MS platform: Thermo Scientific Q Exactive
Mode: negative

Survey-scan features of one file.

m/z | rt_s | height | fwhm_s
648.841 | 863 | 4.7e5 | 8
551.492 | 863 | 4.7e5 | 12
722.942 | 863 | 4.6e5 | 7
692.888 | 863 | 4.6e5 | 14
263.475 | 863 | 4.6e5 | 13
632.453 | 863 | 4.4e5 | 11
304.940 | 863 | 4.3e5 | 13
544.856 | 863 | 4.2e5 | 7
509.448 | 863 | 3.9e5 | 13
488.984 | 863 | 3.9e5 | 13
562.026 | 863 | 3.9e5 | 8
673.455 | 863 | 3.7e5 | 8
499.457 | 863 | 3.6e5 | 16
836.948 | 863 | 3.5e5 | 8
592.452 | 863 | 3.4e5 | 12
812.847 | 863 | 3.4e5 | 11
779.959 | 863 | 3.2e5 | 17
626.042 | 863 | 3.2e5 | 9
487.964 | 863 | 3.1e5 | 12
295.004 | 863 | 3.1e5 | 15
708.862 | 863 | 3.0e5 | 5
849.940 | 863 | 3.0e5 | 13
365.184 | 863 | 3.0e5 | 17
381.937 | 863 | 2.8e5 | 12
621.919 | 863 | 2.6e5 | 8
744.963 | 863 | 1.6e5 | 16
97.346 | 863 | 1.4e5 | 30
681.898 | 863 | 1.3e5 | 11
97.000 | 865 | 9.2e5 | 14
160.962 | 865 | 6.2e5 | 8
424.981 | 865 | 6.1e5 | 17
599.936 | 865 | 5.6e5 | 13
141.066 | 865 | 5.5e5 | 32
715.455 | 865 | 5.1e5 | 11
468.713 | 865 | 4.8e5 | 16
547.944 | 865 | 3.7e5 | 12
790.949 | 865 | 3.5e5 | 14
697.955 | 865 | 1.7e5 | 24
938.979 | 865 | 1.3e5 | 8
703.963 | 866 | 5.9e5 | 15
674.454 | 866 | 5.1e5 | 12
629.948 | 866 | 4.9e5 | 14
918.950 | 866 | 4.8e5 | 9
797.460 | 866 | 4.4e5 | 13
623.968 | 866 | 4.1e5 | 8
664.971 | 866 | 4.0e5 | 5
663.462 | 866 | 3.6e5 | 8
591.452 | 866 | 3.5e5 | 13
282.803 | 866 | 3.5e5 | 17
155.032 | 866 | 3.1e5 | 24
681.982 | 866 | 1.7e5 | 16
705.972 | 866 | 1.6e5 | 17
546.940 | 866 | 1.3e5 | 12
674.496 | 867 | 7.3e5 | 20
448.967 | 867 | 7.0e5 | 18
856.978 | 867 | 7.0e5 | 17
931.983 | 867 | 5.3e5 | 17
756.456 | 867 | 4.9e5 | 11
633.453 | 867 | 4.0e5 | 12
763.944 | 867 | 3.1e5 | 13
861.962 | 867 | 2.8e5 | 8
364.740 | 867 | 1.7e5 | 15
526.925 | 867 | 1.7e5 | 5
124.001 | 869 | 6.9e5 | 60
570.987 | 869 | 6.2e5 | 22
804.986 | 869 | 3.3e5 | 5
703.922 | 869 | 3.2e5 | 12
826.924 | 869 | 3.2e5 | 12
763.986 | 869 | 3.0e5 | 11
780.459 | 869 | 1.6e5 | 12
972.983 | 869 | 1.5e5 | 15
849.980 | 870 | 7.6e5 | 35
890.981 | 870 | 5.9e5 | 34
633.494 | 870 | 5.3e5 | 13
227.086 | 870 | 4.6e5 | 50
850.483 | 870 | 3.8e5 | 13
472.003 | 870 | 2.5e5 | 12
756.498 | 871 | 8.0e5 | 11
645.475 | 871 | 5.9e5 | 16
820.960 | 871 | 5.0e5 | 11
563.472 | 871 | 3.0e5 | 12
750.979 | 871 | 1.5e5 | 8
550.611 | 873 | 3.6e5 | 12
836.979 | 873 | 2.8e5 | 9
722.982 | 873 | 2.7e5 | 13
529.985 | 873 | 2.6e5 | 20
845.987 | 873 | 1.4e5 | 9
715.497 | 874 | 7.4e5 | 22
727.477 | 874 | 5.1e5 | 19
604.474 | 874 | 3.8e5 | 19
775.978 | 874 | 2.6e5 | 24
87.045 | 874 | 1.2e5 | 8
616.497 | 875 | 6.5e5 | 8
575.494 | 875 | 4.2e5 | 13
919.959 | 875 | 3.4e5 | 20
318.069 | 875 | 3.0e5 | 15
928.030 | 875 | 2.8e5 | 12
645.975 | 875 | 1.7e5 | 12
764.025 | 875 | 1.5e5 | 30
686.477 | 876 | 6.0e5 | 26
635.014 | 876 | 5.8e5 | 52
526.987 | 876 | 3.9e5 | 16
468.707 | 878 | 9.3e5 | 12
808.979 | 878 | 8.6e5 | 41
920.084 | 878 | 5.3e5 | 8
838.501 | 878 | 5.3e5 | 44
570.091 | 878 | 5.1e5 | 8
144.024 | 878 | 4.2e5 | 34
805.027 | 878 | 3.7e5 | 15
776.008 | 878 | 3.1e5 | 8
887.030 | 879 | 4.1e5 | 9
846.030 | 879 | 3.7e5 | 8
488.088 | 879 | 2.7e5 | 8
305.856 | 879 | 1.6e5 | 45
197.048 | 879 | 1.5e5 | 8
694.004 | 879 | 1.5e5 | 12
633.541 | 881 | 4.1e5 | 15
286.991 | 881 | 3.2e5 | 9
826.515 | 881 | 3.1e5 | 16
715.652 | 881 | 1.8e5 | 9
82.003 | 882 | 5.9e5 | 18
563.012 | 882 | 3.5e5 | 8
200.972 | 882 | 1.6e5 | 13
891.484 | 883 | 3.1e5 | 45
977.019 | 883 | 3.1e5 | 20
797.500 | 885 | 7.0e5 | 37
897.498 | 885 | 4.3e5 | 34
867.516 | 885 | 3.3e5 | 11
616.996 | 885 | 1.8e5 | 12
781.003 | 885 | 1.6e5 | 15
757.001 | 885 | 1.6e5 | 23
70.616 | 885 | 1.3e5 | 19
455.013 | 886 | 8.7e5 | 53
920.000 | 886 | 8.0e5 | 24
468.713 | 886 | 7.1e5 | 13
493.993 | 886 | 6.2e5 | 8
780.501 | 886 | 5.8e5 | 29
862.504 | 886 | 4.5e5 | 16
619.018 | 886 | 4.2e5 | 20
961.006 | 886 | 3.1e5 | 16
779.962 | 886 | 2.9e5 | 17
691.186 | 886 | 2.7e5 | 32
879.002 | 887 | 7.7e5 | 40
604.515 | 887 | 4.5e5 | 9
141.074 | 887 | 4.5e5 | 7
769.522 | 887 | 1.6e5 | 12
817.009 | 887 | 1.5e5 | 11
862.002 | 890 | 8.7e5 | 23
469.362 | 890 | 7.4e5 | 18
944.005 | 890 | 6.2e5 | 11
141.966 | 890 | 6.0e5 | 12
551.455 | 890 | 4.5e5 | 16
142.075 | 890 | 3.8e5 | 16
141.123 | 890 | 2.9e5 | 35
714.430 | 890 | 2.8e5 | 16
171.139 | 890 | 2.7e5 | 31
125.993 | 890 | 1.3e5 | 12
768.981 | 890 | 1.3e5 | 15
550.620 | 891 | 7.4e5 | 32
769.022 | 891 | 5.9e5 | 19
920.502 | 891 | 5.7e5 | 8
632.527 | 891 | 4.5e5 | 15
180.041 | 891 | 4.4e5 | 12
608.989 | 891 | 4.1e5 | 30
659.000 | 891 | 3.4e5 | 13
974.028 | 891 | 3.4e5 | 25
472.003 | 891 | 2.8e5 | 19
633.556 | 891 | 2.0e5 | 18
800.049 | 891 | 1.8e5 | 25
209.999 | 891 | 1.8e5 | 32
586.998 | 891 | 1.4e5 | 8
222.917 | 893 | 8.4e5 | 12
468.697 | 893 | 7.5e5 | 37
963.051 | 893 | 5.5e5 | 25
687.019 | 893 | 4.2e5 | 16
101.060 | 893 | 3.6e5 | 16
126.905 | 893 | 2.7e5 | 14
880.004 | 893 | 1.7e5 | 11
703.011 | 894 | 7.8e5 | 14
537.016 | 894 | 5.9e5 | 36
709.979 | 894 | 3.6e5 | 11
390.033 | 895 | 7.3e5 | 51
698.499 | 895 | 5.7e5 | 18
576.998 | 895 | 1.5e5 | 19
921.046 | 897 | 7.6e5 | 23
785.014 | 897 | 7.3e5 | 14
744.013 | 897 | 6.7e5 | 15
739.500 | 897 | 5.0e5 | 15
867.016 | 897 | 5.0e5 | 21
714.418 | 897 | 2.8e5 | 8
149.055 | 897 | 2.6e5 | 12
97.026 | 897 | 1.6e5 | 30
209.004 | 898 | 8.0e5 | 62
823.007 | 898 | 4.4e5 | 18
741.004 | 898 | 3.7e5 | 8
387.786 | 898 | 1.7e5 | 35
881.048 | 901 | 1.0e6 | 17
839.045 | 901 | 9.1e5 | 28
550.611 | 901 | 6.8e5 | 17
826.015 | 901 | 6.3e5 | 13
973.528 | 901 | 5.6e5 | 23
908.018 | 901 | 3.9e5 | 12
632.518 | 901 | 3.4e5 | 23
903.505 | 901 | 3.0e5 | 5
851.525 | 901 | 3.0e5 | 6
305.853 | 901 | 2.7e5 | 8
181.034 | 901 | 1.7e5 | 9
469.346 | 901 | 8.7e5 | 18
718.045 | 901 | 5.1e5 | 9
97.026 | 901 | 1.5e5 | 4
867.515 | 902 | 3.6e5 | 3
961.965 | 902 | 1.7e5 | 5
987.011 | 902 | 1.6e5 | 10
905.009 | 902 | 3.7e5 | 3
887.030 | 902 | 3.7e5 | 2
592.028 | 902 | 3.3e5 | 19
949.519 | 902 | 1.8e5 | 11
85.595 | 902 | 1.3e5 | 4
645.517 | 902 | 6.7e5 | 5
551.449 | 902 | 6.5e5 | 2
633.538 | 902 | 5.2e5 | 11
961.003 | 902 | 3.9e5 | 3
949.018 | 902 | 3.4e5 | 16
569.005 | 902 | 3.1e5 | 2
863.004 | 902 | 1.8e5 | 2
586.997 | 902 | 1.2e5 | 2
986.009 | 902 | 7.5e5 | 31
933.027 | 902 | 4.9e5 | 14
568.009 | 902 | 4.7e5 | 6
674.495 | 902 | 3.9e5 | 2
826.515 | 902 | 3.2e5 | 3
928.030 | 902 | 1.6e5 | 5
471.007 | 902 | 1.6e5 | 7
143.023 | 903 | 8.6e5 | 64
805.026 | 903 | 3.8e5 | 3
817.009 | 903 | 3.4e5 | 2
858.010 | 903 | 1.7e5 | 4
616.496 | 903 | 7.8e5 | 2
662.008 | 903 | 4.8e5 | 14
562.971 | 903 | 3.3e5 | 2
977.020 | 903 | 2.9e5 | 3
714.432 | 903 | 2.1e5 | 3
755.958 | 903 | 1.5e5 | 2
305.856 | 903 | 1.4e5 | 6
686.518 | 903 | 9.8e5 | 26
550.625 | 903 | 5.2e5 | 2
322.000 | 903 | 3.3e5 | 2
141.966 | 904 | 5.7e5 | 4
657.497 | 904 | 5.4e5 | 13
632.530 | 904 | 3.1e5 | 3
903.505 | 904 | 2.9e5 | 2
633.553 | 904 | 2.5e5 | 1
846.029 | 904 | 1.6e5 | 6
813.015 | 904 | 9.1e5 | 5
468.707 | 904 | 8.9e5 | 4
472.036 | 904 | 6.3e5 | 34
404.003 | 904 | 5.7e5 | 6
895.017 | 904 | 4.7e5 | 5
694.003 | 904 | 1.8e5 | 2
699.000 | 904 | 1.2e5 | 2
533.991 | 904 | 7.0e5 | 6
728.020 | 904 | 5.2e5 | 14
735.006 | 904 | 4.0e5 | 3
404.998 | 904 | 3.2e5 | 2
686.478 | 904 | 2.6e5 | 1
809.484 | 904 | 2.5e5 | 5
779.961 | 904 | 1.9e5 | 4
429.023 | 905 | 3.0e5 | 3
551.438 | 905 | 2.8e5 | 2
768.480 | 905 | 2.6e5 | 3
633.532 | 905 | 1.8e5 | 2
82.003 | 905 | 6.3e5 | 5
486.005 | 905 | 5.3e5 | 5
650.012 | 905 | 4.0e5 | 4
821.503 | 905 | 3.6e5 | 2
487.001 | 905 | 3.4e5 | 2
944.507 | 905 | 3.2e5 | 5
836.976 | 905 | 2.8e5 | 4
510.024 | 905 | 6.7e5 | 49
754.973 | 905 | 4.4e5 | 2
313.104 | 905 | 3.0e5 | 5
306.197 | 905 | 1.5e5 | 4
899.009 | 905 | 1.4e5 | 2
710.480 | 905 | 1.4e5 | 2
709.978 | 905 | 3.9e5 | 2
926.965 | 905 | 3.7e5 | 7
158.989 | 905 | 3.7e5 | 55
668.976 | 905 | 3.5e5 | 4
750.979 | 905 | 3.3e5 | 5
322.995 | 905 | 3.0e5 | 3
873.984 | 905 | 2.8e5 | 4
623.968 | 905 | 2.3e5 | 4
592.493 | 906 | 2.7e5 | 3
448.968 | 906 | 2.5e5 | 2
580.958 | 906 | 2.4e5 | 5
856.976 | 906 | 2.3e5 | 5
554.012 | 906 | 2.2e5 | 2
626.944 | 906 | 1.3e5 | 5
411.991 | 906 | 5.3e5 | 6
226.027 | 906 | 1.9e5 | 6
590.966 | 906 | 3.6e5 | 4
673.027 | 906 | 2.5e5 | 4
284.962 | 906 | 2.3e5 | 4
550.949 | 907 | 6.8e5 | 8
575.494 | 907 | 4.8e5 | 2
672.969 | 907 | 3.9e5 | 8
352.212 | 907 | 3.0e5 | 9
508.964 | 907 | 2.2e5 | 3
539.956 | 907 | 2.0e5 | 4
778.991 | 907 | 4.2e5 | 4
791.981 | 907 | 3.9e5 | 3
844.963 | 907 | 3.7e5 | 6
621.960 | 907 | 2.7e5 | 2
97.026 | 907 | 2.2e5 | 2
860.993 | 907 | 2.1e5 | 8
576.998 | 907 | 2.1e5 | 8
140.960 | 907 | 7.4e5 | 6
696.989 | 907 | 4.7e5 | 6
141.966 | 907 | 3.9e5 | 8
468.710 | 907 | 3.2e5 | 3
861.962 | 907 | 2.3e5 | 3
155.032 | 907 | 2.1e5 | 2
200.054 | 907 | 1.9e5 | 6
140.798 | 907 | 1.6e5 | 3
389.290 | 908 | 6.1e5 | 43
614.986 | 908 | 5.2e5 | 8
680.957 | 908 | 3.0e5 | 6
832.981 | 908 | 2.9e5 | 1
135.045 | 908 | 2.7e5 | 83
550.622 | 908 | 2.1e5 | 2
553.987 | 908 | 2.1e5 | 2
582.966 | 908 | 2.0e5 | 2
698.999 | 908 | 1.8e5 | 1
541.963 | 908 | 1.5e5 | 2
347.020 | 908 | 3.2e5 | 5
762.960 | 908 | 3.2e5 | 4
469.346 | 908 | 2.7e5 | 2
670.906 | 908 | 2.5e5 | 2
524.994 | 908 | 2.0e5 | 3
544.940 | 908 | 1.9e5 | 3
426.960 | 908 | 1.8e5 | 2
360.989 | 908 | 4.7e5 | 11
442.992 | 908 | 3.6e5 | 10
627.975 | 908 | 2.6e5 | 5
551.443 | 908 | 1.7e5 | 2
594.989 | 908 | 1.5e5 | 7
304.857 | 909 | 8.6e5 | 2
532.982 | 909 | 4.9e5 | 10
658.975 | 909 | 2.0e5 | 7
160.962 | 909 | 1.9e5 | 11
586.974 | 909 | 1.8e5 | 4
136.051 | 909 | 1.5e5 | 4
615.953 | 909 | 1.2e5 | 2
450.979 | 909 | 4.5e5 | 10
462.937 | 909 | 2.9e5 | 9
484.919 | 909 | 2.8e5 | 11
521.968 | 909 | 2.0e5 | 3
549.951 | 909 | 1.8e5 | 16
530.970 | 909 | 1.5e5 | 5
468.945 | 909 | 6.5e5 | 9
390.000 | 909 | 4.7e5 | 11
157.994 | 909 | 2.2e5 | 6
116.071 | 910 | 1.0e6 | 10
122.022 | 910 | 5.5e5 | 21
380.934 | 910 | 4.9e5 | 18
82.003 | 910 | 3.3e5 | 3
506.900 | 910 | 2.8e5 | 11
588.903 | 910 | 2.7e5 | 4
185.076 | 910 | 2.0e5 | 7
100.009 | 910 | 1.6e5 | 17
386.942 | 910 | 5.7e5 | 10
201.020 | 910 | 5.5e5 | 8
265.074 | 910 | 4.2e5 | 8
417.322 | 910 | 3.2e5 | 21
366.965 | 910 | 2.0e5 | 2
265.016 | 910 | 1.6e5 | 6
182.012 | 910 | 4.0e5 | 15
307.997 | 910 | 3.3e5 | 9
278.986 | 910 | 2.5e5 | 15
199.170 | 910 | 1.7e5 | 3
123.048 | 910 | 1.5e5 | 4
428.067 | 910 | 1.3e5 | 4
149.055 | 911 | 2.8e5 | 58
137.027 | 911 | 2.6e5 | 5
83.025 | 911 | 1.8e5 | 3
598.954 | 911 | 1.8e5 | 5
566.921 | 911 | 1.8e5 | 6
261.978 | 911 | 3.4e5 | 16
267.090 | 911 | 2.6e5 | 6
215.015 | 911 | 2.5e5 | 8
117.001 | 911 | 2.3e5 | 6
258.047 | 911 | 1.9e5 | 3
472.003 | 911 | 1.6e5 | 2
631.954 | 911 | 1.2e5 | 5
197.048 | 911 | 5.4e5 | 6
179.976 | 911 | 3.2e5 | 23
318.068 | 911 | 1.9e5 | 4
92.034 | 911 | 1.8e5 | 72
95.025 | 911 | 1.3e5 | 2
180.037 | 912 | 7.6e5 | 7
